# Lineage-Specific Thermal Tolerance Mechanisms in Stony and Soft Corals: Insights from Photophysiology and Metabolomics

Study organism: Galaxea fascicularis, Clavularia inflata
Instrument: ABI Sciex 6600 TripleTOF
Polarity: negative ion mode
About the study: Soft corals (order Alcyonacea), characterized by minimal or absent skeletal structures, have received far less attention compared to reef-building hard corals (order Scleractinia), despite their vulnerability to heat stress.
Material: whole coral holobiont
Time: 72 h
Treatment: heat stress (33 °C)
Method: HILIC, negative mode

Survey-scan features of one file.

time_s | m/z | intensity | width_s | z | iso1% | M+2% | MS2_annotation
26 | 223.099 | 2.8e4 | 5 | - | - | - | C9H19O4S-
26 | 270.138 | 3.0e5 | 4 | 2 | 30 | - |
26 | 541.282 | 7.9e4 | 3 | 1 | 32 | 17 |
26 | 271.138 | 4.2e4 | 4 | 2 | 21 | - |
27 | 339.197 | 2.2e5 | 3 | 1 | 21 | - |
27 | 309.171 | 7.3e4 | 6 | 1 | 18 | - |
27 | 509.324 | 2.8e4 | 4 | 1 | 16 | - |
28 | 126.904 | 1.4e6 | 6 | - | - | - |
28 | 325.180 | 4.2e5 | 4 | 1 | 21 | 7 |
28 | 311.166 | 3.5e5 | 3 | 1 | 19 | 6 |
28 | 380.710 | 1.4e5 | 4 | - | - | - |
28 | 557.418 | 6.4e4 | 4 | 1 | 34 | - |
28 | 525.356 | 6.2e4 | 2 | 1 | 28 | 11 |
28 | 275.020 | 3.1e4 | 4 | 1 | 8 | - | C10H11O7S-
28 | 637.445 | 2.7e4 | 3 | 1 | 27 | - |
28 | 287.094 | 2.7e4 | 4 | - | - | - |
28 | 281.140 | 4.0e5 | 3 | 1 | 14 | - | C12H25O5S-
28 | 221.084 | 1.5e5 | 3 | 2 | 21 | - |
28 | 297.150 | 1.3e5 | 4 | 1 | 19 | 19 |
28 | 369.192 | 6.7e4 | 4 | 1 | 16 | - |
28 | 609.413 | 6.6e4 | 3 | 1 | 42 | 14 |
28 | 623.428 | 6.0e4 | 3 | - | - | - |
28 | 529.387 | 5.9e4 | 3 | 1 | 33 | 11 | C33H53O5-
28 | 493.005 | 4.6e4 | 4 | 1 | 11 | - |
29 | 251.094 | 1.1e5 | 3 | 1 | 11 | - | C10H19O5S-
29 | 276.085 | 5.5e4 | 4 | - | - | - |
29 | 303.095 | 3.2e4 | 5 | 1 | 14 | - |
30 | 577.407 | 1.0e5 | 3 | 1 | 34 | - |
30 | 413.216 | 4.9e4 | 3 | 1 | 22 | - |
30 | 207.067 | 4.5e4 | 3 | - | - | - |
30 | 248.972 | 1.4e6 | 13 | 1 | 3 | - |
30 | 660.481 | 2.9e5 | 3 | 1 | 43 | - |
30 | 688.510 | 2.7e5 | 3 | 1 | 44 | - |
30 | 694.499 | 2.5e5 | 3 | - | - | - |
30 | 80.965 | 1.1e5 | 4 | - | - | - |
30 | 272.117 | 6.6e4 | 3 | - | - | - |
30 | 714.522 | 4.2e4 | 3 | - | - | - |
30 | 435.009 | 3.3e4 | 2 | - | - | - |
31 | 406.158 | 6.3e5 | 3 | 1 | 22 | 4 |
31 | 666.470 | 5.6e5 | 3 | 1 | 48 | 26 |
31 | 355.191 | 2.3e5 | 3 | 1 | 22 | 9 |
31 | 61.989 | 1.7e5 | 10 | - | - | - |
31 | 206.011 | 1.7e5 | 3 | 1 | 7 | - |
31 | 686.496 | 1.2e5 | 3 | 1 | 46 | - |
31 | 664.455 | 1.1e5 | 3 | 1 | 50 | - |
31 | 692.485 | 1.1e5 | 3 | - | - | - |
31 | 279.115 | 1.1e5 | 3 | - | - | - |
31 | 696.505 | 5.1e4 | 3 | - | - | - |
31 | 638.439 | 3.3e4 | 3 | 1 | 49 | - |
31 | 156.065 | 3.2e4 | 3 | - | - | - |
31 | 159.970 | 3.1e4 | 4 | - | - | - |
32 | 644.487 | 2.6e6 | 3 | 1 | 42 | - |
32 | 614.465 | 7.7e5 | 2 | - | - | - |
32 | 672.515 | 6.7e5 | 2 | 1 | 52 | - |
32 | 616.457 | 4.7e5 | 3 | 1 | 39 | - |
32 | 341.177 | 4.0e5 | 3 | 1 | 21 | 7 |
32 | 642.470 | 3.7e5 | 3 | 1 | 48 | - |
32 | 670.500 | 3.3e5 | 3 | 1 | 63 | - |
32 | 600.456 | 2.9e5 | 2 | 1 | 43 | - |
32 | 275.167 | 2.1e5 | 3 | - | - | - | C14H27O3S-
32 | 647.483 | 1.9e5 | 3 | 1 | 35 | - |
32 | 699.510 | 1.5e5 | 3 | - | - | - |
32 | 572.428 | 1.3e5 | 3 | - | - | - |
32 | 640.454 | 1.2e5 | 3 | - | - | - |
32 | 628.469 | 9.7e4 | 3 | - | - | - |
32 | 675.509 | 9.0e4 | 3 | - | - | - |
32 | 697.499 | 8.1e4 | 3 | - | - | - |
32 | 658.479 | 7.3e4 | 3 | - | - | - |
32 | 598.443 | 7.1e4 | 2 | - | - | - |
32 | 649.495 | 7.1e4 | 3 | - | - | - |
32 | 253.215 | 5.0e4 | 3 | - | - | - |
32 | 656.484 | 4.9e4 | 5 | - | - | - |
32 | 293.124 | 4.7e4 | 3 | - | - | - |
32 | 721.499 | 4.4e4 | 2 | - | - | - |
32 | 657.486 | 3.9e4 | 2 | - | - | - |
32 | 294.129 | 3.4e4 | 3 | - | - | - |
32 | 327.161 | 4.4e5 | 3 | 1 | 20 | - |
32 | 602.441 | 3.6e5 | 3 | 1 | 39 | - |
32 | 1078.566 | 1.2e5 | 3 | 1 | 87 | 50 |
32 | 1018.546 | 1.1e5 | 3 | 1 | 79 | 46 |
32 | 461.358 | 1.0e5 | 3 | - | - | - |
32 | 392.143 | 8.2e4 | 3 | - | - | - |
32 | 1081.556 | 4.2e4 | 3 | - | - | - |
32 | 459.324 | 3.6e4 | 3 | - | - | - |
32 | 269.093 | 2.9e4 | 3 | - | - | - |
33 | 376.150 | 1.1e7 | 3 | 1 | 18 | 3 |
33 | 251.103 | 4.5e6 | 3 | 1 | 13 | 2 |
33 | 126.056 | 8.2e5 | 3 | 1 | 6 | - |
33 | 461.125 | 9.9e4 | 3 | - | - | - |
34 | 951.542 | 2.9e6 | 3 | 1 | 77 | 43 |
34 | 954.534 | 1.1e6 | 3 | 1 | 54 | 25 |
34 | 927.499 | 4.7e5 | 3 | 1 | 71 | 70 |
34 | 590.440 | 3.6e5 | 3 | 1 | 39 | 11 |
34 | 909.531 | 3.2e5 | 3 | 1 | 67 | 41 |
34 | 588.425 | 3.0e5 | 3 | 1 | 38 | - |
34 | 937.528 | 2.8e5 | 3 | 1 | 89 | 56 |
34 | 950.504 | 1.6e5 | 2 | - | - | - |
34 | 619.474 | 1.5e5 | 2 | - | - | - |
34 | 293.210 | 9.0e4 | 2 | - | - | - |
34 | 576.426 | 6.1e4 | 3 | - | - | - |
34 | 65.999 | 5.9e4 | 3 | - | - | - |
34 | 362.134 | 1.3e6 | 3 | 1 | 24 | 4 |
34 | 965.522 | 9.3e5 | 3 | 1 | 81 | 57 |
34 | 308.294 | 4.5e5 | 2 | - | - | - | C20H38NO-
34 | 237.087 | 3.2e5 | 3 | - | - | - |
34 | 658.466 | 2.6e5 | 3 | 1 | 42 | - |
34 | 565.240 | 2.5e5 | 3 | 1 | 42 | - |
34 | 630.435 | 2.5e5 | 3 | 1 | 45 | - |
34 | 171.011 | 1.7e5 | 3 | - | - | - |
34 | 322.164 | 1.6e5 | 3 | - | - | - |
34 | 923.510 | 1.5e5 | 2 | 1 | 90 | 63 |
34 | 611.332 | 1.5e5 | 3 | - | - | - |
34 | 692.615 | 1.4e5 | 3 | - | - | - |
34 | 607.421 | 1.3e5 | 3 | 1 | 33 | - |
34 | 688.510 | 9.9e4 | 3 | - | - | - |
34 | 686.496 | 9.6e4 | 3 | 1 | 57 | - |
34 | 297.136 | 8.9e4 | 4 | - | - | - |
34 | 303.195 | 7.4e4 | 2 | - | - | - |
34 | 656.448 | 6.7e4 | 3 | - | - | - |
34 | 265.179 | 6.5e4 | 3 | - | - | - |
34 | 690.492 | 5.9e4 | 4 | 1 | 48 | - |
34 | 320.149 | 5.2e4 | 3 | - | - | - |
34 | 682.464 | 4.5e4 | 3 | 1 | 36 | - |
34 | 180.031 | 4.2e4 | 3 | - | - | - |
34 | 269.210 | 4.2e4 | 3 | - | - | - |
34 | 684.479 | 3.5e4 | 5 | - | - | - |
34 | 680.454 | 3.1e4 | 3 | - | - | - |
34 | 337.203 | 3.0e4 | 3 | - | - | - |
34 | 555.181 | 2.9e4 | 3 | - | - | - |
34 | 907.514 | 2.9e4 | 3 | - | - | - |
34 | 654.436 | 2.9e4 | 3 | - | - | - |
35 | 417.320 | 4.0e6 | 2 | 1 | 25 | - |
35 | 534.486 | 2.9e6 | 3 | 1 | 38 | - | C34H64NO3-
35 | 594.506 | 2.5e6 | 3 | - | - | - | C34H65NO3 [M+CH3COO]-
35 | 280.263 | 9.1e5 | 3 | - | - | - |
35 | 632.451 | 7.2e5 | 3 | 1 | 39 | - |
35 | 570.461 | 7.2e5 | 3 | 1 | 39 | 48 |
35 | 629.343 | 6.4e5 | 3 | 1 | 43 | - |
35 | 597.481 | 6.4e5 | 3 | 1 | 33 | - |
35 | 660.482 | 3.8e5 | 3 | 1 | 40 | 18 |
35 | 334.211 | 2.6e5 | 2 | - | - | - |
35 | 689.363 | 2.1e5 | 3 | - | - | - |
35 | 331.190 | 2.0e5 | 3 | 1 | 24 | - |
35 | 608.520 | 1.8e5 | 3 | - | - | - |
35 | 311.293 | 1.2e5 | 2 | 1 | 23 | - |
35 | 635.468 | 1.0e5 | 4 | 1 | 29 | - |
35 | 551.312 | 1.0e5 | 3 | - | - | - |
35 | 618.576 | 1.0e5 | 3 | - | - | - |
35 | 645.338 | 8.4e4 | 3 | - | - | - |
35 | 450.285 | 8.1e4 | 3 | - | - | - |
35 | 646.465 | 7.2e4 | 4 | - | - | - |
35 | 415.300 | 5.4e4 | 3 | - | - | - |
35 | 569.321 | 5.4e4 | 3 | - | - | - |
35 | 661.332 | 4.4e4 | 3 | - | - | - |
35 | 611.495 | 4.1e4 | 3 | - | - | - |
35 | 287.199 | 3.1e4 | 5 | - | - | - |
35 | 665.319 | 2.9e4 | 3 | - | - | - |
36 | 283.263 | 7.9e6 | 3 | 1 | 18 | 2 |
36 | 255.232 | 6.6e6 | 5 | 1 | 16 | - |
36 | 389.289 | 2.0e6 | 3 | 1 | 27 | - |
36 | 327.158 | 3.0e5 | 3 | - | - | - |
36 | 428.243 | 2.9e5 | 3 | 1 | 29 | - |
36 | 393.274 | 2.5e5 | 3 | - | - | - |
36 | 415.246 | 1.7e5 | 3 | - | - | - |
36 | 422.254 | 8.8e4 | 3 | - | - | - |
36 | 273.185 | 5.7e4 | 3 | - | - | - |
36 | 371.187 | 5.3e4 | 3 | - | - | - |
36 | 621.445 | 5.1e4 | 4 | - | - | - |
36 | 254.426 | 3.8e4 | 4 | - | - | - |
36 | 588.493 | 9.4e5 | 3 | - | - | - |
36 | 313.143 | 3.6e5 | 2 | - | - | - | C19H21O4-
36 | 406.260 | 2.9e5 | 3 | - | - | - |
36 | 357.171 | 8.5e4 | 3 | - | - | - |
36 | 547.228 | 8.3e4 | 2 | - | - | - |
36 | 981.517 | 7.2e4 | 4 | 1 | 86 | 62 |
36 | 343.157 | 6.4e4 | 4 | - | - | - |
36 | 418.260 | 6.1e4 | 3 | - | - | - |
36 | 116.928 | 4.1e4 | 10 | - | - | - |
37 | 473.215 | 3.6e5 | 2 | - | - | - |
37 | 445.183 | 3.4e5 | 3 | 1 | 30 | - |
37 | 651.490 | 2.8e5 | 3 | - | - | - |
37 | 392.143 | 2.5e5 | 3 | 1 | 24 | - |
37 | 295.227 | 2.3e5 | 3 | - | - | - |
37 | 378.232 | 4.9e4 | 3 | - | - | - |
37 | 265.106 | 2.7e4 | 3 | - | - | - |
37 | 303.232 | 1.1e7 | 3 | 1 | 19 | - |
37 | 331.263 | 5.0e6 | 3 | 1 | 22 | - | C22H35O2-
37 | 279.232 | 3.7e6 | 3 | 1 | 20 | - |
37 | 253.216 | 2.5e6 | 3 | 1 | 17 | - |
37 | 301.216 | 2.3e6 | 3 | 1 | 23 | - | C20H29O2-
37 | 281.247 | 2.2e6 | 2 | 1 | 19 | - |
37 | 317.211 | 2.2e6 | 2 | 1 | 23 | - |
37 | 766.482 | 1.7e6 | 3 | - | - | - |
37 | 305.246 | 1.4e6 | 3 | 1 | 21 | - |
37 | 722.508 | 1.3e6 | 3 | 1 | 47 | 18 | C41H74NO7P [M-H]-
37 | 345.242 | 1.2e6 | 3 | 1 | 25 | - | C22H33O3-
37 | 327.231 | 1.0e6 | 3 | 1 | 25 | - | C22H31O2-
37 | 794.511 | 8.0e5 | 3 | - | - | - |
37 | 363.252 | 7.8e5 | 2 | 1 | 26 | - | C22H35O4-
37 | 277.216 | 7.6e5 | 3 | 1 | 21 | - | C18H29O2-
